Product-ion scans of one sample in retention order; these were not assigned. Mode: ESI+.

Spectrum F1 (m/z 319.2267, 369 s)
- +++ 50-100%: 202.078
- ++ 15-50%: 319.227,203.085
- + 0-15%: 314.865,274.057,273.222,255.210,212.970,182.226,121.101,53.906

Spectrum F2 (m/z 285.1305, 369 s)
- +++ 50-100%: 285.131,202.078
- ++ 15-50%: 203.085
- + 0-15%: 243.799,213.073,108.925

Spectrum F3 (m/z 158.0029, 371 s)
- +++ 50-100%: 125.003
- ++ 15-50%: 148.019,106.992
- + 0-15%: 158.003,152.998,130.008,120.024,97.008,78.997

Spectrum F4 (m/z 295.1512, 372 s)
- +++ 50-100%: 295.152,202.078
- ++ 15-50%: 203.085
- + 0-15%: 272.067,271.845,244.943,237.110,235.131,203.925,195.196,181.084,179.105,161.935,152.175,152.165,123.081,123.042,71.991

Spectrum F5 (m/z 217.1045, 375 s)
- +++ 50-100%: 217.105,202.078
- + 0-15%: 203.083,189.127,162.938,153.090

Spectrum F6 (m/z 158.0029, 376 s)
- +++ 50-100%: 125.003
- ++ 15-50%: 106.992
- + 0-15%: 158.003,148.019,130.008,120.024,97.008,78.997

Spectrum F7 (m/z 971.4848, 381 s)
- +++ 50-100%: 202.078
- ++ 15-50%: 440.360,203.082
- + 0-15%: 794.146,769.693,697.853,602.414,458.372,439.357,293.885,239.084

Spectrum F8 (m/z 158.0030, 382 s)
- +++ 50-100%: 125.003
- ++ 15-50%: 106.992
- + 0-15%: 158.003,152.998,148.019,130.008,120.024,97.008,78.997

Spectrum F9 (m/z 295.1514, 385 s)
- +++ 50-100%: 295.152,202.078
- ++ 15-50%: 203.081
- + 0-15%: 274.759,237.110,235.131,221.115,190.109,186.046,130.171,123.080,123.042,119.916,97.908,74.031,72.961

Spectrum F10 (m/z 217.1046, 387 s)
- +++ 50-100%: 217.105,202.078
- ++ 15-50%: 203.083
- + 0-15%: 175.112,157.101,153.103,153.061,124.952,121.120,103.120,71.085

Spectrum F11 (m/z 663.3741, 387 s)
- +++ 50-100%: 202.078
- ++ 15-50%: 469.331,203.084
- + 0-15%: 630.916,466.121,462.258,291.207,123.117

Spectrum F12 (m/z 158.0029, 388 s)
- +++ 50-100%: 125.002
- ++ 15-50%: 148.018,106.992
- + 0-15%: 158.003,152.997,130.008,120.024,97.008,78.997

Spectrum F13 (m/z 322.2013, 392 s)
- +++ 50-100%: 202.078
- ++ 15-50%: 203.082
- + 0-15%: 322.203,268.217,137.060

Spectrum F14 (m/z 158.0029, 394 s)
- +++ 50-100%: 125.003
- ++ 15-50%: 148.019,106.992
- + 0-15%: 158.003,152.998,130.008,120.023,97.008,78.997

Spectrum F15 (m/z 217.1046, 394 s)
- +++ 50-100%: 217.105,202.078
- ++ 15-50%: 203.084
- + 0-15%: 194.813,128.127,111.044,86.090

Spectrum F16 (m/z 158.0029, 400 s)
- +++ 50-100%: 125.002
- ++ 15-50%: 148.019,106.992
- + 0-15%: 158.003,152.997,130.008,120.023,97.008,78.997

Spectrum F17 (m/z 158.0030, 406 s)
- +++ 50-100%: 125.003
- ++ 15-50%: 148.019,106.992
- + 0-15%: 158.003,152.998,130.008,120.024,102.091,97.008,78.997

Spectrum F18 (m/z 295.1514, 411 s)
- +++ 50-100%: 295.151,202.078
- + 0-15%: 278.337,277.141,260.254,237.110,235.132,225.992,221.116,203.083,195.099,181.084,137.058,123.080,123.042,73.971,54.941

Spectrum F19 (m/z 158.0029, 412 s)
- +++ 50-100%: 125.003
- ++ 15-50%: 148.019,106.992
- + 0-15%: 158.003,152.998,130.008,120.024,97.008,78.997

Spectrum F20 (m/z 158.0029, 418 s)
- +++ 50-100%: 125.002
- ++ 15-50%: 148.019,106.992
- + 0-15%: 158.003,152.998,130.008,120.024,102.091,97.007,78.997

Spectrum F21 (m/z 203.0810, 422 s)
- +++ 50-100%: 203.083
- + 0-15%: 185.133,175.111,166.126,161.096,157.102,153.003,152.969,147.117,125.166,97.960,77.985,59.902,51.914

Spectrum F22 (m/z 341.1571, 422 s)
- +++ 50-100%: 202.078
- ++ 15-50%: 341.157,203.083
- + 0-15%: 287.058,238.865,233.757,211.095,209.078,147.948,137.058,123.080,123.042,97.065

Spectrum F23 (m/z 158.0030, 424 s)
- +++ 50-100%: 125.002
- ++ 15-50%: 148.018,106.992
- + 0-15%: 158.003,152.998,130.008,127.007,120.024,97.008,78.997,60.987

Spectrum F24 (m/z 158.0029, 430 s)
- +++ 50-100%: 125.003
- ++ 15-50%: 148.018,106.992
- + 0-15%: 158.003,152.997,130.008,120.024,97.008,78.997

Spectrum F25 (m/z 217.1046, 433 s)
- +++ 50-100%: 217.105,202.078
- ++ 15-50%: 203.085
- + 0-15%: 195.790,137.931

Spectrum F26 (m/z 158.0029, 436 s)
- +++ 50-100%: 125.003
- ++ 15-50%: 148.019,106.992
- + 0-15%: 158.003,152.997,130.008,120.024,102.092,97.008,78.997

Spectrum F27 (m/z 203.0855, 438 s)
- +++ 50-100%: 203.083
- + 0-15%: 185.133,175.112,161.132,161.096,157.102,119.085,112.071,51.973

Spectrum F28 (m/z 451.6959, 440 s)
- +++ 50-100%: 431.183,202.078
- ++ 15-50%: 451.696,349.007,232.997,203.082,186.992
- + 0-15%: 440.188,431.684,409.029,391.017,293.018,287.007,275.008,251.008,217.159,214.987,205.002,189.164,189.007,170.997,158.997

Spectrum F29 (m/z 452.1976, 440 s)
- +++ 50-100%: 202.078
- ++ 15-50%: 431.685,431.183
- + 0-15%: 452.199,440.187,432.186,409.034,407.330,349.008,311.028,293.019,275.008,232.997,217.159,214.987,205.002,203.084,190.986,186.992,170.997,113.859,98.976

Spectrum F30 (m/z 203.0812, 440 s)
- +++ 50-100%: 203.084
- + 0-15%: 185.132,175.112,161.097,153.037,153.030,153.012,152.987,67.915,49.912

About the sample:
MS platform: Orbitrap Exploris 480
Study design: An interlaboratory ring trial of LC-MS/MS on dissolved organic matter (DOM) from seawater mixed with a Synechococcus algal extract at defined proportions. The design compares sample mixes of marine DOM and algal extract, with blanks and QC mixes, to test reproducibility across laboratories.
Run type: blank
Method: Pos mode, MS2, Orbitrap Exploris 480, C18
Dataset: DOM Interlab Ring Trial LCMS - Lab 26
Repository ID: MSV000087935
